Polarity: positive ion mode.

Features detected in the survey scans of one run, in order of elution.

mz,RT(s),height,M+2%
512.419,749,4.4e1,-
143.960,749,3.4e1,-
140.996,750,3.0e1,-
141.987,750,3.0e1,-
440.356,752,6.1e1,-
600.472,752,4.2e1,-
143.963,752,4.6e1,-
424.360,753,3.0e1,-
468.389,753,4.3e1,-
498.408,753,4.3e1,-
205.087,753,3.8e1,-
335.281,756,3.6e1,-
542.432,756,3.3e1,-
572.449,757,3.2e1,-
556.441,758,4.6e1,-
498.403,759,3.1e1,-
223.989,759,3.0e1,-
153.952,760,3.1e1,-
366.322,760,2.8e1,-
182.966,760,6.3e1,-
110.019,761,5.9e1,-
512.416,761,5.7e1,-
454.376,762,3.7e1,-
115.964,762,3.5e1,-
485.390,762,3.0e1,-
424.356,763,3.0e1,-
468.392,764,4.8e1,-
440.362,764,5.9e1,-
205.088,764,3.7e1,-
186.955,764,3.6e1,-
454.381,765,3.6e1,-
379.308,765,2.8e1,-
396.343,765,4.4e1,-
424.369,766,4.4e1,-
140.996,766,4.1e1,-
556.437,766,4.3e1,-
143.964,766,3.8e1,-
528.416,767,5.0e1,-
205.085,767,4.1e1,-
141.988,768,3.3e1,-
512.413,769,5.2e1,-
658.503,770,2.9e1,-
468.389,771,6.0e1,-
556.445,771,4.0e1,-
149.954,772,6.0e1,-
498.396,772,3.3e1,-
141.959,772,4.2e1,-
182.966,773,7.0e1,-
528.413,773,4.3e1,-
151.950,773,3.3e1,-
600.468,773,3.1e1,-
141.984,773,4.4e1,-
153.955,773,3.5e1,-
440.355,774,5.6e1,-
335.283,774,3.8e1,-
556.432,774,3.8e1,-
424.364,775,4.4e1,-
366.320,775,3.4e1,-
572.449,776,3.6e1,-
408.364,776,3.1e1,-
528.418,776,4.6e1,-
379.300,777,2.8e1,-
151.954,780,4.0e1,-
454.375,781,4.3e1,-
408.353,781,3.9e1,-
165.987,781,3.1e1,-
141.985,782,4.3e1,-
512.412,782,4.3e1,-
140.998,783,4.7e1,-
380.326,783,3.0e1,-
380.331,784,3.5e1,-
454.373,784,4.4e1,-
113.966,784,4.2e1,-
526.431,784,3.0e1,-
223.989,785,4.2e1,-
394.350,785,3.6e1,-
186.973,786,6.0e1,-
468.385,786,5.3e1,-
498.404,786,3.9e1,-
165.990,788,3.5e1,-
149.955,788,6.2e1,-
366.327,788,4.3e1,-
335.280,788,3.1e1,-
396.346,789,5.8e1,-
528.414,789,5.1e1,-
130.011,789,3.3e1,-
143.967,789,4.2e1,-
572.442,789,3.3e1,-
154.972,790,4.2e1,-
104.508,790,3.0e1,-
141.959,791,4.5e1,-
408.359,791,4.1e1,-
103.507,791,3.4e1,-
394.353,792,3.0e1,-
528.421,792,4.9e1,-
454.379,792,4.2e1,-
556.434,792,3.3e1,-
153.958,793,4.2e1,-
570.466,794,3.5e1,-
440.361,795,5.2e1,-
141.961,795,4.2e1,-
153.954,796,3.8e1,-
408.366,796,3.2e1,-
335.280,796,3.1e1,-
528.413,796,5.2e1,-
101.072,796,4.8e1,-
482.412,796,3.1e1,-
484.389,797,6.6e1,-
140.995,797,4.6e1,-
100.012,797,2.9e1,-
512.404,798,4.4e1,-
658.515,798,3.3e1,-
156.994,798,2.9e1,-
542.426,798,2.8e1,-
223.990,798,5.5e1,-
528.421,799,4.1e1,-
186.981,799,5.9e1,-
223.993,799,4.8e1,-
468.375,799,3.8e1,-
113.966,799,3.6e1,-
512.417,800,3.5e1,-
102.129,800,2.9e1,-
526.432,801,4.9e1,-
440.357,801,4.8e1,-
482.402,803,4.2e1,-
140.998,803,4.0e1,-
746.571,803,3.1e1,-
115.966,803,4.2e1,-
243.887,803,3.1e1,-
484.390,804,5.9e1,-
440.364,804,4.9e1,-
151.953,804,4.0e1,-
408.362,804,3.6e1,-
614.481,805,3.6e1,-
144.984,805,2.8e1,-
186.978,805,6.6e1,-
434.388,805,2.9e1,-
425.212,805,2.8e1,-
424.376,806,4.6e1,-
572.441,806,3.4e1,-
790.600,806,3.3e1,-
156.997,806,2.8e1,-
448.386,806,2.8e1,-
556.457,806,2.8e1,-
410.362,807,6.3e1,-
243.891,807,2.9e1,-
702.539,808,3.7e1,-
408.371,808,3.2e1,-
153.952,808,3.1e1,-
425.222,809,4.1e1,-
528.424,809,5.0e1,-
422.377,809,4.3e1,-
186.985,810,6.2e1,-
454.372,810,4.0e1,-
153.958,810,3.6e1,-
112.519,811,4.1e1,-
436.401,811,2.8e1,-
468.387,812,4.3e1,-
746.564,812,4.0e1,-
542.427,813,3.0e1,-
186.978,813,5.9e1,-
498.413,814,3.3e1,-
424.382,815,5.3e1,-
115.966,815,4.3e1,-
223.992,816,6.2e1,-
484.391,816,5.8e1,-
158.962,816,3.5e1,-
570.466,817,5.0e1,-
434.279,817,3.1e1,-
335.279,817,3.0e1,-
243.888,817,2.8e1,-
396.349,817,4.8e1,-
600.483,817,3.2e1,-
403.235,818,1.0e2,-
410.360,818,6.6e1,-
440.361,818,5.5e1,-
482.407,818,4.2e1,-
425.215,819,4.4e1,-
153.956,819,3.9e1,-
458.177,819,3.5e1,-
412.391,819,3.3e1,-
410.365,819,6.9e1,-
790.590,819,6.6e1,-
790.607,820,7.3e1,-
401.292,821,2.8e1,-
440.368,821,5.6e1,-
380.329,821,2.9e1,-
454.370,822,4.1e1,-
878.642,822,2.8e1,-
424.379,823,6.6e1,-
556.442,823,4.6e1,-
335.287,823,3.0e1,-
142.991,823,2.9e1,-
143.962,824,6.9e1,-
614.496,824,7.0e1,-
484.388,824,6.4e1,-
158.966,824,5.3e1,-
165.988,824,3.8e1,-
394.355,824,3.2e1,-
115.966,825,4.8e1,-
